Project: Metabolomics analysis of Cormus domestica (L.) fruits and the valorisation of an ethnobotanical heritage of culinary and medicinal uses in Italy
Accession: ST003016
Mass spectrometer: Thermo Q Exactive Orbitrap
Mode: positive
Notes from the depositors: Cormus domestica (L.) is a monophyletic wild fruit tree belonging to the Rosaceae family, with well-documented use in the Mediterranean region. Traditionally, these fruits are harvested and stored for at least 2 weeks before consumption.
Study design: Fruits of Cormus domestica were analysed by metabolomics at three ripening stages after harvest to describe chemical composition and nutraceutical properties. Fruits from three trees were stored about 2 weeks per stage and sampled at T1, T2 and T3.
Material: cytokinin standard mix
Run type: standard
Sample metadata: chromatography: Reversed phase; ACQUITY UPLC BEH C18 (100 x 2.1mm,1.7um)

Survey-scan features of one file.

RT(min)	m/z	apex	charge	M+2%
12.06	419.3511	4.3e5	-	-
12.06	284.2947	3.6e5	-	-
12.07	736.5420	1.4e6	1	-
12.07	701.4088	6.0e5	-	-
12.07	420.8845	3.2e5	-	-
12.08	225.1455	3.1e5	-	-
12.09	162.9913	1.0e6	-	-
12.09	123.0500	3.3e5	-	-
12.09	829.7195	3.3e5	-	-
12.09	381.2971	2.9e5	-	-
12.09	262.9158	2.9e5	-	-
12.09	179.1037	2.6e5	-	-
12.09	87.0829	4.5e5	-	-
12.09	120.0195	3.5e5	-	-
12.09	74.0680	3.3e5	-	-
12.10	149.0064	8.2e5	-	-
12.10	331.2162	3.4e5	-	-
12.10	90.0912	3.4e5	-	-
12.10	381.2605	3.3e5	-	-
12.10	155.1066	2.9e5	-	-
12.10	929.8240	4.7e5	-	-
12.10	158.0865	3.7e5	-	-
12.11	211.1298	3.7e5	-	-
12.11	284.2944	3.6e5	-	-
12.11	204.9690	3.1e5	-	-
12.11	211.1437	3.6e5	-	-
12.11	157.0018	3.0e5	-	-
12.12	141.0908	3.4e5	-	-
12.12	252.9602	3.2e5	-	-
12.12	100.0755	2.8e5	-	-
12.12	149.0229	1.7e6	-	-
12.12	123.0915	3.2e5	-	-
12.12	283.1512	3.2e5	-	-
12.12	137.0571	2.8e5	-	-
12.13	162.9914	1.1e6	-	-
12.13	311.1824	3.4e5	-	-
12.13	178.9838	2.9e5	-	-
12.13	165.0882	3.5e5	-	-
12.13	109.1010	3.3e5	-	-
12.13	269.2471	2.9e5	-	-
